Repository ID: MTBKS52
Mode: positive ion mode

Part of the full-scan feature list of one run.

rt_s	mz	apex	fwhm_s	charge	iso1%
9	158.963	7.6e1	22	-	-
30	158.963	6.4e1	3	-	-
38	158.963	5.9e1	8	-	-
42	223.983	2.8e2	4	-	-
42	111.014	2.5e2	4	-	-
42	114.992	1.3e2	3	-	-
42	151.037	1.0e2	4	-	-
42	225.982	9.8e1	3	-	-
42	382.906	9.5e1	2	-	-
42	201.973	6.2e1	3	-	-
43	110.006	7.3e2	4	-	-
43	182.960	2.9e2	3	-	-
43	213.911	2.2e2	4	-	-
43	200.969	2.1e2	4	-	-
43	254.935	2.0e2	3	-	-
43	413.858	1.3e2	3	-	-
43	128.023	1.2e2	5	-	-
43	224.984	1.0e2	4	-	-
43	231.920	9.0e1	3	-	-
43	641.826	7.6e1	2	-	-
43	140.963	2.7e2	4	-	-
43	214.911	1.0e2	3	-	-
43	255.933	8.0e1	2	-	-
44	141.963	8.9e1	4	-	-
46	510.747	9.4e1	3	-	-
46	678.653	7.5e1	2	-	-
47	526.719	4.7e2	3	-	-
47	694.624	1.8e2	3	-	-
47	964.460	1.7e2	3	-	-
47	778.576	1.7e2	4	-	-
47	1032.435	1.5e2	5	-	-
47	1030.431	1.4e2	3	-	-
47	696.627	1.3e2	2	-	-
47	1116.385	1.3e2	2	-	-
47	358.818	1.2e2	3	-	-
47	998.450	7.9e1	2	-	-
47	1038.422	7.9e1	4	1	104
47	1251.308	6.1e1	3	-	-
47	1520.162	5.4e1	2	-	-
47	290.832	3.3e3	3	1	6
47	206.875	1.9e3	3	-	-
47	542.688	1.7e3	3	-	-
47	458.737	1.3e3	3	-	-
47	122.925	1.1e3	4	-	-
47	544.689	9.1e2	3	-	-
47	208.881	7.0e2	3	-	-
47	460.737	6.5e2	2	-	-
47	442.768	3.5e2	2	-	-
47	274.864	3.5e2	4	-	-
47	626.646	2.7e2	3	-	-
47	710.595	2.7e2	3	-	-
47	124.927	2.6e2	3	-	-
47	794.550	2.5e2	2	-	-
47	878.497	2.4e2	2	-	-
47	546.687	2.2e2	4	-	-
47	712.596	2.0e2	3	-	-
47	962.456	2.0e2	3	-	-
47	880.504	1.9e2	2	-	-
47	796.549	1.9e2	3	-	-
47	610.673	1.5e2	3	-	-
47	1132.363	1.5e2	4	-	-
47	948.483	1.4e2	3	-	-
47	1130.354	1.3e2	3	-	-
47	376.791	1.1e2	2	-	-
47	1050.408	1.0e2	5	-	-
47	1124.366	1.0e2	2	-	-
47	1040.407	9.7e1	2	-	-
47	1298.266	9.3e1	2	-	-
47	1208.328	8.9e1	4	-	-
47	882.498	8.4e1	3	-	-
47	1286.280	7.5e1	3	-	-
47	1115.389	7.2e1	3	-	-
47	1034.419	6.9e1	3	-	-
47	1092.368	5.8e1	3	-	-
47	955.460	5.7e1	2	-	-
47	1014.450	5.5e1	3	-	-
48	718.551	1.6e2	3	-	-
48	296.799	9.1e1	2	-	-
48	1090.370	8.5e1	4	-	-
48	1042.387	6.5e1	5	-	-
48	1167.362	5.6e1	3	-	-
49	208.966	1.4e3	2	-	-
49	212.844	4.3e2	3	-	-
49	214.844	1.3e2	3	-	-
49	171.016	7.5e2	2	-	-
49	222.023	2.2e2	2	-	-
49	175.117	1.7e2	2	-	-
49	105.115	8.9e1	3	-	-
49	448.728	7.2e1	4	-	-
50	133.063	1.5e2	3	-	-
51	148.059	4.9e2	3	-	-
51	130.050	3.6e2	4	1	11
51	104.074	1.2e2	2	-	-
51	102.059	1.0e2	3	-	-
52	147.077	2.4e2	4	-	-
52	215.015	1.5e2	3	-	-
52	185.028	8.1e1	6	-	-
52	177.060	7.5e1	3	-	-
52	118.092	5.4e1	2	-	-
53	219.022	1.3e2	4	-	-
54	455.085	8.5e2	2	1	13
55	293.049	7.2e2	3	-	-
55	263.006	4.4e2	7	1	11
55	116.072	3.8e2	3	-	-
55	247.040	9.7e1	3	-	-
56	148.064	1.3e2	4	-	-
56	382.058	8.9e2	4	-	-
56	365.086	5.1e2	4	-	-
56	1065.219	1.9e2	2	-	-
56	279.040	1.1e2	3	-	-
56	707.162	1.1e2	3	-	-
56	163.061	8.5e1	4	-	-
56	441.069	6.5e1	2	-	-
57	543.094	6.5e2	2	1	19
57	325.095	4.4e2	4	-	-
57	335.048	3.5e2	2	-	-
57	723.139	3.2e2	3	1	29
57	276.111	3.1e2	3	-	-
57	343.106	2.2e2	2	-	-
57	738.092	2.0e2	3	1	67
57	783.146	1.3e2	2	-	-
57	123.058	1.1e2	3	-	-
57	576.056	1.1e2	3	1	39
57	712.140	1.0e2	2	-	-
57	666.124	7.3e1	2	-	-
57	348.051	6.8e2	2	-	-
57	484.086	1.4e2	2	-	-
57	558.045	8.0e1	3	-	-
57	275.988	6.5e1	3	-	-
58	837.065	8.6e1	4	-	-
59	516.974	8.0e1	5	-	-
61	118.089	7.2e1	5	-	-
62	118.091	6.1e1	4	-	-
78	118.089	1.1e2	4	-	-
79	348.050	6.5e2	3	1	17
79	146.094	7.3e1	3	-	-
82	185.005	9.3e1	4	-	-
86	150.060	9.9e1	5	-	-
87	133.035	7.7e1	4	-	-
89	169.012	1.8e2	3	-	-
89	227.011	1.4e2	2	-	-
89	242.984	1.3e2	4	-	-
89	462.952	7.4e1	2	-	-
89	141.019	6.8e1	4	-	-
89	113.028	6.5e1	2	-	-
89	125.027	5.6e1	3	-	-
90	322.074	7.0e1	3	-	-
90	393.961	2.1e2	3	-	-
90	337.074	1.8e2	3	2	28
91	437.948	2.0e2	3	-	-
91	129.021	1.9e2	4	-	-
91	139.005	1.7e2	4	-	-
91	215.014	1.2e2	3	-	-
91	438.955	1.5e2	3	-	-
91	111.012	5.8e1	5	-	-
105	165.054	1.3e2	9	-	-
105	158.965	5.4e1	8	-	-
106	123.048	1.4e2	10	-	-
107	141.959	5.7e1	12	-	-
110	322.069	2.3e2	2	-	-
110	330.045	1.4e2	3	-	-
112	113.040	6.5e1	3	-	-
114	613.119	1.4e2	3	-	-
114	182.077	4.6e2	4	-	-
114	136.078	1.9e2	3	-	-
114	307.065	1.7e2	4	2	30
114	484.087	6.1e1	4	-	-
115	165.054	3.1e2	4	-	-
115	346.038	1.5e2	3	-	-
115	152.059	6.2e1	2	-	-
119	132.103	3.2e2	3	1	11
119	348.053	2.7e2	3	-	-
120	268.089	1.1e3	3	-	-
123	132.103	4.4e2	4	-	-
128	158.963	7.3e1	7	-	-
131	229.150	6.1e1	3	-	-
148	158.963	8.2e1	40	-	-
154	166.083	5.5e2	3	-	-
154	120.081	5.6e2	3	1	14
154	167.089	1.3e2	3	-	-
164	220.112	2.0e2	3	-	-
168	259.038	6.6e1	2	-	-
173	259.037	7.4e1	4	-	-
173	219.045	6.8e1	3	-	-
177	113.969	5.7e1	81	-	-
185	501.094	5.4e1	2	-	-
190	448.165	2.2e2	3	1	30
194	188.065	4.9e2	2	1	17
194	205.095	1.6e2	3	-	-
197	561.204	9.8e1	3	-	-
200	338.072	1.5e2	3	1	20
210	158.963	9.0e1	55	-	-
218	581.104	1.8e3	3	1	31
220	177.054	8.0e1	3	-	-
227	158.964	8.5e1	27	-	-
228	595.125	8.3e1	3	-	-
229	613.098	8.5e1	7	-	-
229	581.102	3.7e3	3	1	35
229	603.087	1.5e2	3	-	-
229	580.098	9.3e1	4	-	-
